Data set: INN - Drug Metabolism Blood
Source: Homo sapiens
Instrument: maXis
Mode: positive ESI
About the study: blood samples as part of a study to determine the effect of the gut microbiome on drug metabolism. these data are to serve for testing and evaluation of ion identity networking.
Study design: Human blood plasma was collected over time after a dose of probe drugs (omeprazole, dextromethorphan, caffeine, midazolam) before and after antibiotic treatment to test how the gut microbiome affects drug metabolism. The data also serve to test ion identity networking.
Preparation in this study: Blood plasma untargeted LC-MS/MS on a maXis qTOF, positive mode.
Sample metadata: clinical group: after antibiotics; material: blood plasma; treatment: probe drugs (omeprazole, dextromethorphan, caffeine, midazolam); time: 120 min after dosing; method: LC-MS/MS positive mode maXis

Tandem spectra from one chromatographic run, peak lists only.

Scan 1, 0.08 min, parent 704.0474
689.538; 2.69
685.043; 2.56
646.022; 2.49
645.012; 33.28
644.013; 100.00
641.012; 5.25
626.873; 2.69
624.309; 2.22
623.024; 2.22
545.817; 2.02
503.097; 2.15
84.081; 2.29

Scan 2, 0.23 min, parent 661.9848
659.981; 100.00
592.865; 20.41
534.906; 22.49
518.916; 28.71
476.941; 27.34
460.965; 26.98
403.009; 38.06
398.741; 39.11
344.869; 20.76
216.922; 34.94
203.055; 33.91
114.892; 23.88
112.897; 30.10
96.922; 43.60

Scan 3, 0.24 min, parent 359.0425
359.044; 100.00
341.024; 2.62
315.052; 3.23
302.042; 2.22
301.040; 8.68
287.055; 2.70
270.047; 2.35
269.047; 22.29
257.047; 3.71
255.039; 4.71
204.025; 9.38
199.988; 8.64
134.017; 2.40
132.003; 2.22

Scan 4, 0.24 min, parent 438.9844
404.010; 9.41
403.007; 100.00
397.001; 12.66
381.018; 18.48
323.018; 5.91
318.912; 5.99
280.995; 4.83
258.816; 5.58
256.819; 12.07
254.821; 5.08
198.858; 5.58
140.903; 5.16
96.920; 5.25
80.946; 8.16

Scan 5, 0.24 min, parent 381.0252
381.025; 55.37
337.040; 12.43
274.918; 9.32
255.033; 14.27
216.887; 8.90
207.016; 20.20
203.051; 100.00
199.985; 12.71
198.859; 10.03
196.865; 15.11
164.927; 8.47
138.907; 7.20
82.943; 8.05
80.947; 24.57

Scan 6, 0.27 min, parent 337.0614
337.062; 100.00
291.057; 1.23
279.058; 7.23
247.068; 2.83
233.049; 2.54
221.092; 1.65
217.053; 1.53
204.024; 10.29
203.075; 7.00
178.009; 1.52
175.045; 1.83
146.019; 1.24
138.052; 1.48
132.003; 4.71

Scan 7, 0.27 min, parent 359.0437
359.043; 100.00
341.031; 1.93
302.039; 1.86
301.035; 5.62
287.055; 1.86
271.063; 1.33
269.046; 21.95
257.045; 1.26
255.039; 2.11
226.007; 2.21
204.026; 4.28
199.989; 2.28
178.009; 1.93
175.043; 2.07

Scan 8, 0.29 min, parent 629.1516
629.150; 6.81
338.065; 12.04
337.060; 100.00
315.080; 11.51
204.022; 2.13

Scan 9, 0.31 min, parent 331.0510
331.051; 100.00
306.069; 3.34
305.064; 14.69
300.865; 3.04
288.159; 2.89
287.054; 10.53
271.037; 3.93
269.047; 6.08
248.040; 2.82
243.057; 5.71
225.051; 10.02
217.085; 6.16
207.042; 4.75
166.016; 2.75

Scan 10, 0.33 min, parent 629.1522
629.153; 9.71
339.064; 2.05
338.065; 11.45
337.062; 100.00
315.080; 11.52

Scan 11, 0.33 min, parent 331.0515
331.053; 100.00
305.067; 6.53
288.057; 5.51
287.052; 15.44
282.043; 3.14
269.041; 13.06
252.987; 3.22
243.061; 8.40
231.071; 3.56
225.055; 9.16
217.057; 2.97
211.065; 3.22
207.044; 3.48
140.002; 3.31

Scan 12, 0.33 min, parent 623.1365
623.139; 16.77
558.011; 14.34
540.002; 38.78
477.989; 11.81
475.991; 7.89
455.983; 11.53
413.977; 12.03
349.057; 11.31
337.066; 7.17
332.051; 17.77
331.048; 100.00
290.929; 8.06
289.943; 9.15
287.055; 9.38

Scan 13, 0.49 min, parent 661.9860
659.982; 100.00
646.081; 10.19
628.830; 11.46
622.017; 13.38
578.031; 13.38
569.064; 12.74
540.021; 12.74
478.494; 10.51
392.841; 10.19
375.011; 12.42
348.907; 10.19
328.954; 11.15
315.085; 12.10
221.062; 11.15

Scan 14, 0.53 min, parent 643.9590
528.990; 45.08
470.915; 27.45
466.960; 29.39
460.987; 22.54
430.902; 26.46
381.029; 33.31
376.777; 26.46
372.917; 41.16
371.039; 26.46
355.026; 20.58
353.029; 100.00
347.002; 19.60
345.979; 29.39
247.033; 23.52

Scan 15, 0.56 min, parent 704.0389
646.022; 6.05
645.014; 24.01
644.009; 100.00
588.927; 8.98
537.028; 6.47
497.004; 6.05
467.880; 7.51
412.953; 5.84
383.165; 8.14
381.032; 9.19
337.063; 6.05
286.880; 6.89
224.881; 7.31
84.080; 9.81

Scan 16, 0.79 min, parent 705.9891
705.991; 12.45
693.913; 3.04
646.006; 10.85
645.011; 23.16
644.014; 100.00
643.034; 3.76
642.518; 3.47
632.897; 2.89
628.934; 3.18
588.718; 2.60
508.355; 2.89
435.100; 3.47

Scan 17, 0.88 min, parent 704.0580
654.837; 3.04
645.027; 10.33
644.011; 100.00
643.934; 4.25
642.461; 3.38
641.022; 2.09
635.836; 2.09
632.808; 2.70
602.032; 2.84
582.747; 2.36
491.930; 2.77
439.994; 2.09
268.929; 2.03
80.947; 2.09

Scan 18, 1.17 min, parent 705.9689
645.008; 18.49
644.160; 2.63
644.008; 100.00
643.879; 4.08
603.039; 2.90
564.855; 2.99
558.832; 3.63
412.944; 2.99
384.831; 3.45
344.884; 2.81
269.934; 2.54
216.927; 2.54
84.081; 5.71
83.019; 2.27

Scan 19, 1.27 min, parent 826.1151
699.074; 10.42
624.036; 6.71
623.029; 22.22
622.025; 100.00
539.991; 7.41
520.176; 6.71
294.865; 6.71
249.073; 9.72
205.099; 12.96
205.078; 10.42
203.045; 6.71
190.072; 5.55
188.070; 23.38
159.092; 6.25

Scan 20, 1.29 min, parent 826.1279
704.533; 3.99
671.278; 3.65
664.771; 3.42
640.413; 3.88
623.034; 17.33
622.030; 100.00
621.980; 9.47
460.539; 5.25
216.925; 5.82
205.098; 24.63
190.973; 4.10
189.072; 3.53
188.070; 15.84
146.059; 3.88

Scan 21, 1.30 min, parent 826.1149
734.623; 4.39
714.835; 3.90
645.002; 3.66
644.000; 5.61
623.023; 11.58
622.031; 100.00
621.024; 3.78
540.010; 3.29
521.884; 4.64
492.011; 4.03
206.098; 7.44
205.099; 41.33
188.072; 16.96
132.080; 4.64

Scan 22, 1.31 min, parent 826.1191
777.929; 3.92
699.850; 3.22
644.009; 5.33
630.819; 3.22
624.028; 5.03
623.028; 7.14
622.027; 100.00
539.870; 3.32
459.031; 3.72
209.074; 3.92
206.105; 6.14
205.097; 35.30
188.072; 10.46
145.015; 3.32

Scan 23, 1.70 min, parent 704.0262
654.789; 2.76
645.014; 16.98
644.014; 100.00
642.623; 3.50
602.022; 3.93
586.760; 3.82
556.958; 3.19
521.766; 3.82
482.911; 5.52
458.907; 2.76
433.075; 5.41
426.899; 3.50
410.966; 3.40
318.138; 3.82

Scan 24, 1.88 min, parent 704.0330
674.767; 5.69
646.012; 4.30
645.012; 31.20
644.693; 4.86
644.010; 100.00
626.278; 5.69
536.808; 4.44
526.919; 3.33
519.887; 3.88
509.211; 3.88
434.855; 4.16
356.865; 4.30
307.051; 5.55
248.913; 4.71

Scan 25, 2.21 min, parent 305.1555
305.155; 100.00
285.143; 4.24
245.901; 10.41
168.994; 5.40
159.982; 6.36

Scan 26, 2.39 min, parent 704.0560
688.887; 9.61
646.027; 6.73
645.006; 19.71
644.013; 100.00
609.874; 8.17
603.354; 7.45
593.678; 7.69
585.818; 10.58
544.831; 8.17
510.393; 7.93
490.780; 6.49
248.977; 8.41
83.022; 6.97
80.948; 10.34

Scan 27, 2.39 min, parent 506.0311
506.031; 100.00
501.785; 14.96
501.583; 12.32
488.318; 10.80
484.780; 12.69
482.583; 11.56
449.911; 8.90
407.238; 13.07
350.197; 8.71
164.149; 10.23
159.092; 11.37
144.083; 9.66
130.063; 11.74
129.102; 14.21

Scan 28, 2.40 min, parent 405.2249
401.291; 18.90
366.877; 9.97
347.942; 10.50
289.207; 9.71
288.204; 100.00
271.179; 10.50
175.122; 22.84
175.072; 15.75
173.126; 9.97
166.930; 15.75
159.089; 21.52
156.114; 11.02
129.101; 18.64
86.096; 71.92

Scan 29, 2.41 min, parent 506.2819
506.279; 100.00
502.936; 6.92
502.266; 7.31
502.019; 6.52
501.785; 8.36
488.323; 14.36
459.255; 7.18
450.248; 7.31
251.133; 7.18
193.162; 6.14
160.097; 10.18
159.086; 8.87
156.112; 9.27
129.100; 10.97

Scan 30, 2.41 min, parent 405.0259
401.289; 26.39
395.203; 13.45
356.684; 11.93
288.202; 100.00
287.746; 11.93
278.143; 14.21
271.173; 13.20
207.142; 10.66
175.120; 55.32
159.091; 58.40
156.112; 19.03
135.002; 16.75
130.065; 12.70
86.096; 27.15

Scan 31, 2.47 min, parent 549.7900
549.785; 100.00
538.317; 8.23
537.269; 4.98
472.742; 4.52
453.187; 6.95
324.146; 6.72
306.117; 6.72
296.154; 10.31
216.103; 5.22
175.118; 4.75
170.060; 5.56
116.070; 5.56
110.071; 15.76
110.043; 6.02

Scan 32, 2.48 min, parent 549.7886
549.785; 100.00
517.284; 7.83
464.928; 7.83
453.185; 11.85
451.398; 8.44
421.443; 8.44
324.142; 12.85
297.151; 7.63
296.151; 12.45
246.105; 10.24
227.177; 11.04
209.121; 8.03
197.020; 7.83
110.069; 16.26

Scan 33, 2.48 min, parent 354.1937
348.187; 50.83
323.192; 20.79
305.158; 27.25
299.168; 11.80
293.013; 17.70
254.159; 28.66
245.127; 23.03
237.135; 25.29
217.131; 16.86
210.121; 30.35
195.112; 17.42
162.116; 23.60
155.082; 10.96
120.080; 100.00

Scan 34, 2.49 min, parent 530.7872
530.788; 100.00
524.926; 5.02
522.275; 7.17
521.793; 12.19
494.279; 5.55
485.034; 5.73
472.972; 7.71
439.008; 7.17
384.944; 6.27
340.000; 5.55
223.108; 5.38
212.032; 5.20
175.124; 18.10
132.994; 4.84

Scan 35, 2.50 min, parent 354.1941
348.190; 46.61
322.180; 41.11
273.154; 26.68
264.159; 27.54
262.157; 23.30
254.161; 21.19
210.123; 50.83
185.093; 24.57
175.119; 40.26
162.112; 32.62
158.092; 19.07
156.095; 22.03
120.081; 100.00
112.088; 25.85

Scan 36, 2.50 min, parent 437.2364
437.237; 100.00
397.001; 7.78
343.042; 7.24
288.224; 12.07
265.017; 7.51
242.944; 13.13
212.937; 8.31
175.017; 5.90

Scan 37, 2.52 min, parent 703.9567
652.825; 6.36
645.009; 19.41
644.975; 8.00
644.010; 100.00
614.324; 6.20
612.771; 7.83
608.009; 6.85
590.824; 5.87
300.187; 15.82
274.091; 20.23
204.082; 21.37
198.126; 6.20
185.093; 7.01
167.039; 10.44

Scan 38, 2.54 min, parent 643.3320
641.016; 37.96
638.945; 35.45
599.960; 31.64
585.069; 35.45
582.018; 100.00
580.888; 31.64
527.383; 46.83
513.288; 60.74
496.804; 40.50
470.693; 55.71
449.033; 34.18
412.992; 34.18
259.112; 34.18
116.072; 30.37

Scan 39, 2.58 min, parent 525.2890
525.286; 100.00
460.204; 2.15
446.084; 4.93
443.843; 3.67
439.799; 3.67
431.016; 3.67
418.966; 2.78
392.831; 3.54
387.271; 4.17
229.130; 3.54
222.139; 5.82
132.096; 3.41

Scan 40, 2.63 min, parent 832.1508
828.905; 9.65
731.724; 7.29
702.326; 9.88
701.410; 10.35
645.042; 11.77
644.001; 23.29
630.758; 11.77
624.871; 7.06
561.855; 7.29
544.818; 7.76
250.042; 10.82
238.081; 9.65
213.073; 8.23
211.131; 100.00

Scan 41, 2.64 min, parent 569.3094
569.317; 100.00
549.341; 5.88
489.157; 4.47
458.985; 10.35
452.857; 5.41
438.030; 4.94
432.881; 4.47
416.087; 7.06
364.178; 12.71
214.915; 4.94
202.128; 8.00
133.090; 11.29

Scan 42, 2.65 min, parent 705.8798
702.148; 8.62
667.377; 7.23
646.011; 6.52
645.013; 20.04
644.006; 100.00
643.876; 13.53
569.331; 7.92
519.791; 8.62
486.167; 9.09
415.011; 6.76
409.029; 7.69
407.202; 6.99
353.176; 8.16
332.939; 8.86

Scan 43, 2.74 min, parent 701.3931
701.390; 34.59
681.227; 4.70
645.019; 12.90
644.009; 100.00
579.742; 4.86
506.023; 6.83
497.957; 6.22
477.079; 5.01
469.988; 8.04
403.834; 5.77
394.806; 4.86
286.930; 4.70
135.003; 5.31
83.022; 6.22

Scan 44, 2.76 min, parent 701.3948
701.393; 27.44
645.019; 14.32
644.007; 100.00
643.924; 14.79
636.834; 7.64
504.928; 11.93
490.898; 7.87
386.950; 9.31
232.078; 8.11
228.131; 14.56
226.949; 7.64
190.960; 7.87
186.126; 7.40
135.003; 8.11

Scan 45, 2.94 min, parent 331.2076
331.208; 100.00
329.197; 20.64
308.965; 10.75
307.212; 12.21
301.107; 18.60
284.111; 9.59
275.181; 13.09
264.094; 11.63
219.069; 11.63
208.996; 10.17
197.077; 9.30
165.126; 9.59
141.124; 10.75
86.098; 13.95

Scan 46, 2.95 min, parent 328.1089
328.113; 100.00
313.211; 8.99
313.091; 6.81
296.154; 6.54
283.134; 9.27
282.921; 9.81
279.970; 10.35
270.136; 5.18
253.873; 9.81
218.977; 10.08
206.883; 6.54
203.081; 7.35
165.025; 10.35

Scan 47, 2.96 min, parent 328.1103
328.113; 100.00
314.097; 8.72
291.700; 5.19
280.112; 8.51
269.125; 9.34
267.106; 4.77
244.108; 4.98
242.903; 7.68
228.919; 7.06
226.108; 4.57
180.045; 10.79
113.057; 7.89

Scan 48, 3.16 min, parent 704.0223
647.269; 7.35
646.016; 7.59
645.012; 26.44
644.010; 100.00
643.932; 12.65
627.994; 9.42
602.797; 7.35
552.201; 6.44
436.853; 6.21
406.318; 14.26
399.056; 6.21
337.097; 6.21
336.822; 7.82
243.169; 6.90

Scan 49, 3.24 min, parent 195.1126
195.114; 100.00
192.017; 7.28
177.026; 10.13
170.980; 7.28
163.035; 4.16
135.079; 8.05
135.041; 14.55
80.949; 7.79

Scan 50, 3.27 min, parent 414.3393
414.336; 100.00
398.052; 10.85
373.073; 9.26
369.239; 7.41
349.998; 8.73
348.000; 10.05
342.089; 9.79
332.229; 7.67
299.136; 7.41
269.077; 5.82
247.003; 8.47
220.164; 9.26
139.055; 8.47
124.074; 10.05

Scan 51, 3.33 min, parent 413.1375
411.228; 7.42
353.099; 9.33
348.945; 11.48
332.228; 11.00
327.180; 7.89
309.045; 8.85
278.911; 8.14
259.001; 8.61
256.209; 7.65
254.934; 6.94
160.954; 12.44
144.929; 10.05
142.938; 100.00
134.961; 7.18

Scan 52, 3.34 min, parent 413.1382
413.137; 20.46
400.474; 6.99
372.076; 7.52
353.032; 5.77
327.021; 5.07
267.947; 7.87
235.128; 4.90
215.181; 4.37
186.093; 6.47
160.950; 11.19
144.930; 5.07
142.939; 100.00
136.975; 5.42
80.947; 5.59

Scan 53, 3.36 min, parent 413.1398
413.139; 22.61
370.209; 12.18
369.009; 14.21
367.870; 10.44
359.863; 9.28
322.251; 7.54
321.254; 7.82
289.048; 10.14
268.107; 9.56
213.168; 6.67
175.128; 11.60
160.952; 16.24
144.933; 8.12
142.938; 100.00

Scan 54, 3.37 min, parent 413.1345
413.138; 22.28
406.932; 7.34
396.314; 11.90
354.925; 6.33
346.952; 6.08
296.939; 5.82
288.239; 10.13
281.333; 6.84
273.179; 9.11
215.180; 7.09
142.939; 100.00
132.985; 6.08
128.034; 11.65
95.083; 6.08

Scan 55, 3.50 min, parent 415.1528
415.154; 50.15
388.957; 6.73
340.274; 8.73
336.840; 9.23
331.031; 7.23
276.969; 7.98
256.210; 17.46
239.182; 6.73
209.042; 11.47
199.074; 8.98
160.949; 11.22
159.084; 8.98
145.101; 6.48
142.938; 100.00

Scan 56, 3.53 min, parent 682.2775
649.258; 13.26
643.993; 9.94
631.257; 9.64
590.184; 9.34
562.058; 14.45
512.979; 10.54
451.070; 9.34
430.174; 9.34
429.166; 16.87
397.922; 9.64
381.135; 11.15
300.146; 21.39
299.138; 100.00
80.947; 12.05

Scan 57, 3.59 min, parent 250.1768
250.177; 100.00
246.137; 4.47
214.929; 5.19
186.007; 6.05

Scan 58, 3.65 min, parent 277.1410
277.143; 100.00
259.139; 4.66
249.035; 3.80
242.114; 6.91
235.124; 5.01
211.984; 6.05
194.988; 4.32
163.148; 3.45

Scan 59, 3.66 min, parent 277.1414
277.139; 100.00
275.275; 93.70
254.002; 7.63
221.150; 7.63
216.160; 5.26
201.045; 11.32
99.987; 11.05
81.069; 12.10
79.054; 8.42

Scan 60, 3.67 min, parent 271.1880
271.187; 100.00
256.262; 10.24
254.250; 12.07
237.181; 7.09

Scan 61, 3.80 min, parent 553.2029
553.205; 100.00
513.003; 5.87
507.177; 8.61
487.205; 6.26
485.682; 5.68
432.195; 6.26
400.167; 5.87
397.181; 5.68
377.169; 48.14
361.923; 6.26
354.999; 8.22
352.149; 9.39
349.188; 6.65
133.981; 7.43

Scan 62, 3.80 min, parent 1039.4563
959.865; 4.43
920.711; 4.54
900.007; 8.73
814.967; 4.54
730.836; 4.79
697.364; 6.58
575.199; 5.62
533.233; 11.00
532.225; 21.41
531.221; 100.00
488.164; 4.43
215.103; 4.90
183.111; 5.02
80.952; 5.74

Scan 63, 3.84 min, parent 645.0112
645.020; 74.49
609.232; 70.21
585.284; 63.85
582.253; 87.26
568.955; 68.12
527.269; 59.57
475.037; 89.40
473.096; 61.71
423.062; 68.12
324.924; 76.62
315.101; 57.48
307.153; 63.85
251.130; 100.00
212.894; 57.48

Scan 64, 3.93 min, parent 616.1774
616.184; 100.00
613.279; 15.23
558.008; 17.97
540.009; 38.28
498.137; 18.75
413.977; 19.53
376.935; 11.72
349.966; 18.75
331.960; 16.80
287.943; 10.94
274.937; 20.31
269.934; 23.44
260.919; 10.16
250.985; 13.67

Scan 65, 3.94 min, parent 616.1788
616.177; 100.00
582.195; 17.79
558.016; 20.68
557.190; 17.79
477.991; 24.04
475.995; 32.69
474.817; 17.79
419.078; 19.23
351.976; 17.31
336.959; 18.75
331.966; 21.15
329.961; 17.31
290.928; 28.37
190.923; 25.95

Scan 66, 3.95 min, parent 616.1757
616.178; 100.00
614.184; 20.25
557.168; 38.60
540.002; 20.89
475.992; 17.09
413.959; 11.71
393.970; 15.82
373.961; 14.87
289.938; 19.93
263.950; 11.40
226.913; 12.02
191.959; 11.71
176.875; 11.40
167.948; 18.98

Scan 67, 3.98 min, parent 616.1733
616.179; 100.00
614.178; 25.15
570.939; 25.15
558.010; 51.51
557.152; 28.83
540.002; 46.63
483.139; 22.71
477.989; 31.30
393.988; 22.71
310.012; 22.71
309.952; 38.65
283.237; 38.65
212.917; 30.66
185.026; 21.47

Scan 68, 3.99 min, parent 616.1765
614.181; 88.73
571.850; 51.70
557.157; 98.92
540.006; 100.00
477.992; 49.46
454.994; 49.46
424.171; 42.71
331.949; 52.82
329.954; 65.16
309.949; 73.03
290.936; 55.05
227.926; 42.71
225.929; 59.57
166.080; 35.96

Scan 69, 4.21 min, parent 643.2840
643.290; 100.00
584.183; 29.86
571.492; 25.68
561.925; 25.68
529.218; 23.61
522.260; 24.30
505.564; 22.22
486.786; 25.68
464.219; 21.53
434.990; 40.97
283.015; 25.00
270.228; 22.91
265.007; 24.30
230.041; 22.91

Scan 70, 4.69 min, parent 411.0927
411.095; 100.00
392.973; 10.88
391.285; 9.86
366.965; 8.16
357.283; 7.48
345.149; 6.46
334.285; 13.61
292.807; 6.12
268.748; 11.57
263.168; 6.81
236.097; 6.81
210.186; 9.52
167.037; 9.19
159.193; 13.61

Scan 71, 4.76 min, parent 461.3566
461.362; 13.87
441.202; 9.90
296.861; 10.23
273.189; 11.55
242.940; 8.91
225.940; 10.56
220.144; 9.57
197.172; 11.88
165.091; 100.00
163.144; 12.54
150.133; 9.57
137.008; 10.23
133.968; 9.57
115.052; 8.25

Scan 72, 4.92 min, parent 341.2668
341.266; 100.00
339.286; 8.97
300.025; 3.63
298.279; 4.91
260.203; 7.48
243.818; 5.13
227.058; 5.98
179.186; 5.77
163.074; 8.33

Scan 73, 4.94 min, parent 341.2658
341.268; 100.00
242.156; 7.41
139.148; 12.12

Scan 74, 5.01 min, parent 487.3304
449.217; 62.11
431.351; 100.00
430.368; 45.45
369.275; 46.96
353.137; 48.49
299.257; 50.00
271.206; 59.10
245.224; 43.95
244.945; 43.95
237.190; 56.08
229.193; 60.60
199.146; 51.51
169.126; 51.51
156.144; 80.30

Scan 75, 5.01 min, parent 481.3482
481.353; 100.00
479.372; 30.91
469.109; 21.18
437.259; 16.32
423.353; 17.36
381.323; 14.23
339.250; 65.62
300.809; 13.20
277.221; 15.28
267.928; 12.84
263.240; 23.61
227.176; 14.59
137.131; 17.02
121.100; 12.84

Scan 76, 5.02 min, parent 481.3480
481.352; 100.00
479.371; 23.12
479.335; 38.72
447.350; 9.41
405.335; 11.02
367.068; 8.87
339.238; 11.02
307.231; 9.68
301.258; 12.90
297.222; 9.68
282.940; 9.41
281.243; 14.51
181.163; 13.17
87.038; 8.87

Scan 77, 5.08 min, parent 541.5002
541.503; 100.00
504.282; 8.95
480.020; 10.27
410.296; 9.74
389.295; 9.47
351.357; 9.21
341.120; 9.47
332.172; 8.69
300.309; 10.53
299.185; 8.69
273.173; 8.95
271.119; 10.53
195.141; 13.68
151.143; 9.21

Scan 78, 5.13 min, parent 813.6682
811.578; 4.45
810.636; 4.45
752.581; 4.45
585.275; 7.24
506.123; 5.08
497.279; 4.19
488.320; 3.94
486.156; 4.06
390.117; 4.45
301.806; 6.61
227.149; 4.06
185.078; 20.20
184.073; 100.00
124.999; 8.51

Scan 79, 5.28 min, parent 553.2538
553.255; 100.00
551.661; 8.33
551.240; 13.48
550.634; 45.34
533.457; 9.31
511.784; 8.83
421.199; 9.56
406.726; 9.07
393.262; 12.99
331.289; 9.56
251.144; 10.30
169.029; 8.09
158.044; 8.58
80.949; 8.83

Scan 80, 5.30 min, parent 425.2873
425.289; 100.00
404.354; 8.25
400.271; 8.76
388.318; 7.99
382.994; 8.25
377.338; 9.28
351.173; 8.25
285.817; 12.63
279.265; 8.25
275.235; 6.70
251.245; 8.50
226.833; 10.05
221.141; 11.34
220.129; 6.96

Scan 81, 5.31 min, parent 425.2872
425.286; 100.00
405.328; 8.32
396.235; 5.94
388.327; 7.53
361.306; 7.32
305.248; 6.54
274.260; 6.14
264.238; 6.14
253.831; 7.72
227.046; 5.94
225.018; 7.92
200.863; 7.13
162.906; 5.94
139.110; 7.13

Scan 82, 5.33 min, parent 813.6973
813.689; 17.71
811.660; 3.54
810.618; 3.63
773.348; 4.16
764.286; 4.16
743.194; 2.92
709.290; 3.90
635.399; 2.92
471.252; 3.63
185.075; 9.21
184.108; 3.28
184.073; 100.00
145.008; 2.84
124.999; 5.58

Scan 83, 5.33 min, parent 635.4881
635.485; 100.00
633.464; 62.06
632.460; 15.30
615.245; 12.84
606.369; 11.01
603.410; 10.40
581.361; 21.72
570.899; 16.52
569.062; 11.32
376.330; 10.40
363.160; 10.40
339.248; 13.45
283.272; 13.45
160.986; 13.76

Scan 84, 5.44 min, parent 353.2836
351.247; 37.12
351.149; 29.56
349.317; 31.05
331.301; 100.00
313.292; 34.85
313.172; 31.05
311.283; 31.05
254.237; 31.05
209.086; 37.12
167.120; 31.05
118.073; 26.52
111.068; 27.27
109.101; 30.30
93.066; 28.03

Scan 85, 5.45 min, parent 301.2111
301.212; 100.00
299.307; 8.92
299.179; 7.64
276.261; 26.95
258.250; 13.81
254.867; 6.79
240.236; 8.70
201.183; 5.94
184.885; 5.73
183.171; 7.86
160.139; 8.28
150.137; 6.79
139.144; 7.01
135.113; 8.49

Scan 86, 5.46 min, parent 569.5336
569.532; 100.00
567.402; 7.90
566.472; 4.67
566.440; 7.71
551.520; 12.19
549.452; 5.33
531.443; 5.33
371.190; 4.28
342.259; 6.48
310.311; 8.57
294.146; 5.33
273.256; 4.86
257.220; 5.62
131.086; 4.76

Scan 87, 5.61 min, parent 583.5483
583.546; 100.00
567.388; 29.15
550.518; 18.29
547.457; 18.29
445.328; 20.57
411.099; 22.85
361.226; 46.85
329.157; 26.29
288.158; 24.57
287.156; 38.87
237.150; 23.43
173.064; 24.00
155.140; 20.00
111.116; 18.86

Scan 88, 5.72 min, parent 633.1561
633.152; 100.00
630.427; 6.81
375.081; 4.33
374.095; 9.80
373.095; 6.60
371.096; 6.92
357.076; 4.33
355.071; 8.56
353.040; 4.54
352.184; 3.51
351.288; 3.41
281.054; 4.03
209.036; 3.30
192.916; 3.51

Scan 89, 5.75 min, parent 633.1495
633.152; 100.00
631.442; 6.51
615.456; 7.12
373.105; 7.81
358.083; 3.91
357.197; 5.21
357.069; 9.46
356.067; 11.46
355.065; 5.90
332.101; 4.77
329.239; 4.17
300.084; 3.82
291.188; 3.99
225.063; 4.43

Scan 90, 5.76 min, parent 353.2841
353.283; 100.00
351.218; 5.44
338.328; 3.96
335.828; 5.93
332.308; 5.27
331.303; 28.49
329.290; 5.93
308.896; 7.91
209.153; 3.96
185.145; 5.11
161.099; 6.26
117.075; 5.27
113.079; 4.12
93.035; 4.61

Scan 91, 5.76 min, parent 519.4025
519.403; 97.85
517.391; 25.51
377.270; 3.84
321.239; 5.32
304.228; 8.58
303.226; 20.31
301.214; 4.73
293.208; 3.59
265.175; 2.07
247.168; 2.32
241.169; 3.42
240.166; 15.16
239.161; 100.00
237.147; 7.05
